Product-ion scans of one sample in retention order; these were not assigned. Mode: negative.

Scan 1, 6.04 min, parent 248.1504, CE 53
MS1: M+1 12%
#Mass	Height
152.1095	437
101.1015	269
91.9729	801
71.0141	319
66.0349	358
59.0137	999

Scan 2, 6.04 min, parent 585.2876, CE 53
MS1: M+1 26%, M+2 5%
#Mass	Height
562.8809	579
536.0677	542
417.2597	498
341.1063	539
292.1398	999
264.9170	534
245.7829	507
187.8070	483
172.0992	633
160.1237	470
106.0252	449
91.9756	904
59.0138	439

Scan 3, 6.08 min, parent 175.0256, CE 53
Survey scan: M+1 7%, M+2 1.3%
#Mass	Height
140.9110	95
98.4781	95
87.0094	999
78.4053	100
69.0347	254
56.2278	77
50.3052	78
50.2926	86

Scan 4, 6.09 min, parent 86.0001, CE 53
#Mass	Height
86.0002	999
78.1638	190
72.7637	159

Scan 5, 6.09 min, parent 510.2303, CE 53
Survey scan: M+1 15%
#Mass	Height
123.9921	906
112.9098	828
91.9743	926
79.9578	999
74.9149	737

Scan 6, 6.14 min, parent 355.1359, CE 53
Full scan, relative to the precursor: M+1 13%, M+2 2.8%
#Mass	Height
302.3518	41
262.8160	35
233.1638	46
122.9584	34
61.9882	999

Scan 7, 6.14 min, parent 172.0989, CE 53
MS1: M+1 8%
#Mass	Height
172.0994	211
115.0780	797
110.0990	999
91.9761	162
71.0139	246
51.0628	119

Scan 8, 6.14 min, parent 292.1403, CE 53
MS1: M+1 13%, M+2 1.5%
#Mass	Height
173.1027	999
172.0993	668
165.1626	367
153.1124	370
59.0137	624

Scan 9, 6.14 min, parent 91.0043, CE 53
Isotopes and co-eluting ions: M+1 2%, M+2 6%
#Mass	Height
80.9040	940
67.9323	999
54.2929	823

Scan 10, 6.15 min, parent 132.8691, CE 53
#Mass	Height
132.8695	999
115.0050	227
92.0756	192
91.9738	351
82.8959	172
72.9936	202
71.0139	282

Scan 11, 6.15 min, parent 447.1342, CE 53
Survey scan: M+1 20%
#Mass	Height
447.1353	389
443.1051	47
243.0796	44
149.0025	123
91.9784	46
91.9729	116
78.9594	999
77.8749	40

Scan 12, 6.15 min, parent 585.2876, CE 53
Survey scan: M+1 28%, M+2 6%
#Mass	Height
450.2296	612
375.3531	570
292.1422	860
91.9764	999
91.9714	530

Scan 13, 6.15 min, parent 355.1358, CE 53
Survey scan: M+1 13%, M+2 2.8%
#Mass	Height
201.2473	542
174.2097	506
140.0803	532
96.0602	617
91.9746	879
69.0262	493
65.9005	549
64.0438	446
61.9883	999

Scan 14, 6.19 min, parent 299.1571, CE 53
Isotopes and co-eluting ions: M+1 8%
#Mass	Height
241.9113	792
189.0777	747
179.1149	999
116.1120	901
68.0549	566
59.0136	719

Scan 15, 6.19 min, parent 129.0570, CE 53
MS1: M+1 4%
#Mass	Height
91.9753	682
84.9437	999
82.1072	442
50.0721	413

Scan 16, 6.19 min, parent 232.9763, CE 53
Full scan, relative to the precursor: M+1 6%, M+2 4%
#Mass	Height
232.9766	130
196.0835	56
160.9715	50
159.2038	47
153.0207	426
109.0309	999
108.0230	373
104.1036	49
91.0197	50
81.9435	47

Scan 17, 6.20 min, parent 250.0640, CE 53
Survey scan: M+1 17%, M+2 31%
#Mass	Height
91.9746	999
87.9869	458
79.6248	596
59.1381	470
55.0735	396
52.2548	391

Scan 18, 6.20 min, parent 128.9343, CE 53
#Mass	Height
102.5933	830
91.9559	872
89.6592	972
76.6241	922
61.8565	931
55.5726	999
54.9470	732
53.2589	731

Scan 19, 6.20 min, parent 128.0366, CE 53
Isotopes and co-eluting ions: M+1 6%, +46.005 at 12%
#Mass	Height
128.0364	999
97.9827	353
72.9041	364
71.1333	300

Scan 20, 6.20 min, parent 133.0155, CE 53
#Mass	Height
133.0155	345
115.0051	999
73.9471	291
71.0138	789
55.0693	232

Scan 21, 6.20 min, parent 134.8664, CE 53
#Mass	Height
134.8669	999
121.0489	171
91.9766	245
91.9718	149

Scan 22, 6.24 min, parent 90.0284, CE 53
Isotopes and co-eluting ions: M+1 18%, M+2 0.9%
#Mass	Height
90.0285	999
83.9462	54
76.0743	47
73.9399	48

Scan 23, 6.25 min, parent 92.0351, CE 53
#Mass	Height
92.0351	999
65.6902	156
59.5845	149
55.7433	146
55.3654	147

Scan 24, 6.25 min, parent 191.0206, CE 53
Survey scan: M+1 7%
#Mass	Height
167.2665	566
85.0297	999
61.0802	453
58.9086	497

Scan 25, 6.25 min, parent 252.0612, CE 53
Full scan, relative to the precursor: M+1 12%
#Mass	Height
159.8730	999
87.9624	916
74.3734	945
63.6906	837
62.5246	915
50.6703	751

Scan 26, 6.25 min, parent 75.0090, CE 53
#Mass	Height
75.0090	999
71.1310	164
65.1059	146
58.6564	142
57.6574	128
51.6669	116

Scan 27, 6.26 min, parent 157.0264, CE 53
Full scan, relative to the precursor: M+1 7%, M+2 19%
#Mass	Height
135.8570	527
113.0370	999
91.9752	648
89.0251	695
76.8973	479

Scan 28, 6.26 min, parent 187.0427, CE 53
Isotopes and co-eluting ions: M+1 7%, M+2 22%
#Mass	Height
187.0428	697
115.0224	999
91.9773	170
60.8981	117
52.0797	135

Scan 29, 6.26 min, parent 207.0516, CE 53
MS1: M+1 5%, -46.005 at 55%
#Mass	Height
144.4539	999
134.8244	980
134.2585	956
111.6172	893
109.6899	958
102.2632	963
84.9879	903
72.5036	894
68.7742	954
59.9650	796

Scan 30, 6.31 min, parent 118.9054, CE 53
#Mass	Height
103.8714	224
75.0091	658
72.9933	999

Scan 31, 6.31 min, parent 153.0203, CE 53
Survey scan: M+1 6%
#Mass	Height
126.5755	210
109.0310	999
108.0225	351
91.9748	292
58.2769	186

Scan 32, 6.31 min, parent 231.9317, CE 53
#Mass	Height
156.1786	999
155.8037	968
154.9930	844
132.1676	860

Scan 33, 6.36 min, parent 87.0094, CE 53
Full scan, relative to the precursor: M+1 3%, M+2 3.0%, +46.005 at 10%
#Mass	Height
87.0093	999
77.1678	137
73.7173	170
66.5125	141
59.5753	147
58.7446	130

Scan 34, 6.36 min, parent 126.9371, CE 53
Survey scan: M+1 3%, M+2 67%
#Mass	Height
107.1309	308
91.9763	469
82.9465	999
52.0219	265
51.9200	259
50.0709	246

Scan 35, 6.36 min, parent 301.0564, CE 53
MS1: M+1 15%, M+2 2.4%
#Mass	Height
272.4101	601
152.2073	609
130.7682	604
121.5347	551
104.2681	600
99.8163	544
91.9746	999
88.3031	543
73.9416	500
68.6870	516
61.4975	492
59.0135	540

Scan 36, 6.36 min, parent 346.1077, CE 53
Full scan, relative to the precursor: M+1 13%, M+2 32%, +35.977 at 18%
#Mass	Height
346.1072	999
290.2979	222
222.0387	231
91.9759	252
71.0263	175
51.0347	197

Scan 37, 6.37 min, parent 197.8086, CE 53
#Mass	Height
155.6933	859
112.8499	677
106.2861	739
91.9741	999
85.5761	839
73.6366	730
67.4366	692
58.0502	634
56.5413	824

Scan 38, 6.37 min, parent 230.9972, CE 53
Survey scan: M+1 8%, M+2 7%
#Mass	Height
220.3660	307
151.0412	999
115.3140	470
113.3148	300
102.3304	269
96.5719	277
80.7087	295
78.8613	283
77.6030	260

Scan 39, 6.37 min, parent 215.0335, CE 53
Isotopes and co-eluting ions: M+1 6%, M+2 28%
#Mass	Height
107.6898	517
98.2847	559
91.9768	999
91.9713	843
82.4759	396
64.1118	450
63.7754	366
61.5500	353
60.8084	405

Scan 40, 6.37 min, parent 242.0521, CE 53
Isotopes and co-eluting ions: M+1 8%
#Mass	Height
240.1644	770
206.1039	884
159.0357	999
118.8663	893
91.9737	962
59.9448	759

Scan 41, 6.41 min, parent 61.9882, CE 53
#Mass	Height
61.9883	999

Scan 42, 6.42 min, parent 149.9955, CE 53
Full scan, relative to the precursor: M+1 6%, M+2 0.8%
#Mass	Height
149.9959	999
106.0055	665
91.9731	861
65.9699	455

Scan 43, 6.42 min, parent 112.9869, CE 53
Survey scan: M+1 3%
#Mass	Height
69.0347	252
68.9959	999
59.6079	190
53.5347	177
50.0647	157

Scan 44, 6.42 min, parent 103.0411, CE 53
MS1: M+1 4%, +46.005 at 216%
#Mass	Height
103.0413	833
91.9766	411
91.9716	279
80.9190	300
73.0297	339
59.0136	999
57.0343	628

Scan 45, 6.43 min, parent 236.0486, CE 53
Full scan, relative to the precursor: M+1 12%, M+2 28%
#Mass	Height
182.0614	941
126.8964	864
90.0972	999
88.9522	900
58.0186	779

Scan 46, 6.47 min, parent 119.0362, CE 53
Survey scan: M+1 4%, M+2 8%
#Mass	Height
119.0364	999
91.9763	281
75.0091	402
72.9933	286

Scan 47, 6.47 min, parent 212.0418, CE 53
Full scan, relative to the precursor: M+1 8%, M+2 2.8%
#Mass	Height
195.3766	402
172.5231	349
149.9197	330
108.5235	332
101.7188	351
91.9744	999
83.0442	344
76.6476	318
65.6959	342

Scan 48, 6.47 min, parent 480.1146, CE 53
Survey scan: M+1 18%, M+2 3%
#Mass	Height
417.1221	338
221.6883	178
182.4958	187
109.2906	174
91.9732	173
81.7275	153
61.9883	999
58.5871	167

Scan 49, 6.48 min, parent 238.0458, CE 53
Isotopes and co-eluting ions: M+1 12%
#Mass	Height
222.5480	999
179.3199	894
145.0338	759
143.3225	979
138.6960	821
118.6032	910
101.1433	884
91.7535	872
85.8517	809
72.1659	871

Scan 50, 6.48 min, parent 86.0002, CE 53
#Mass	Height
86.0002	999
59.4772	254
51.6362	222

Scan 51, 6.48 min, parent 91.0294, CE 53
#Mass	Height
91.0293	999
82.6324	342
74.6134	437
73.1104	290
58.6555	352
55.7203	391

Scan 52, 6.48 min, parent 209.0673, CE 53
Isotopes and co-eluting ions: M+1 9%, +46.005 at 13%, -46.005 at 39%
#Mass	Height
116.0792	431
107.8655	488
91.9783	469
91.9735	999

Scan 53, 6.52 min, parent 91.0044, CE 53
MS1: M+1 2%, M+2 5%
#Mass	Height
68.2508	992
61.9611	900
54.9300	999
50.1038	869

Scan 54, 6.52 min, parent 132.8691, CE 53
#Mass	Height
132.8692	999
115.0047	308
91.9750	104
87.8616	102
71.0141	246
67.9979	82

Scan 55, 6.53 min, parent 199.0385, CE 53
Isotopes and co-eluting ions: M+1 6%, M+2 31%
#Mass	Height
119.6191	999
53.8311	737
53.6204	845
52.7727	753

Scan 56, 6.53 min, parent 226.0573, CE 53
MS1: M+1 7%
#Mass	Height
191.6904	947
107.6628	999
98.6851	783
95.6012	857
84.8673	864
66.1763	723
64.7179	739
54.2251	705

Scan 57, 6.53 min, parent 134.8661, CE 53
#Mass	Height
134.8669	999
114.9467	80
111.6967	87
108.1695	89
100.9469	88
76.7871	109

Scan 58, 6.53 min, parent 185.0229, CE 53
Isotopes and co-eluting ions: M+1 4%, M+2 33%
#Mass	Height
181.4962	998
172.9101	998
75.9601	999
64.3697	811
63.1354	851

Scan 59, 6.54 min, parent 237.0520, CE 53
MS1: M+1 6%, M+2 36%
#Mass	Height
199.7017	999
144.0419	980
122.5431	945
113.9685	984
90.6550	921
70.9748	844

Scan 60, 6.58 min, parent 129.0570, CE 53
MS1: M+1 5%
#Mass	Height
124.8893	829
124.0418	960
101.0778	731
96.8688	761
84.9438	999
50.9748	706

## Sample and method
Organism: Rattus norvegicus
MS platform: Thermo Q Exactive Orbitrap
Study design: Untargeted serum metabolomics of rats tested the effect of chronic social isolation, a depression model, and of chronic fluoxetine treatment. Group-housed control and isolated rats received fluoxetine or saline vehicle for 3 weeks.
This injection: treatment: vehicle (saline); health: control (group housed); material: serum; time: 3 weeks treatment; chromatography: HILIC; SeQuant ZIC-HILIC (150 x 2.1mm,5um)
Project: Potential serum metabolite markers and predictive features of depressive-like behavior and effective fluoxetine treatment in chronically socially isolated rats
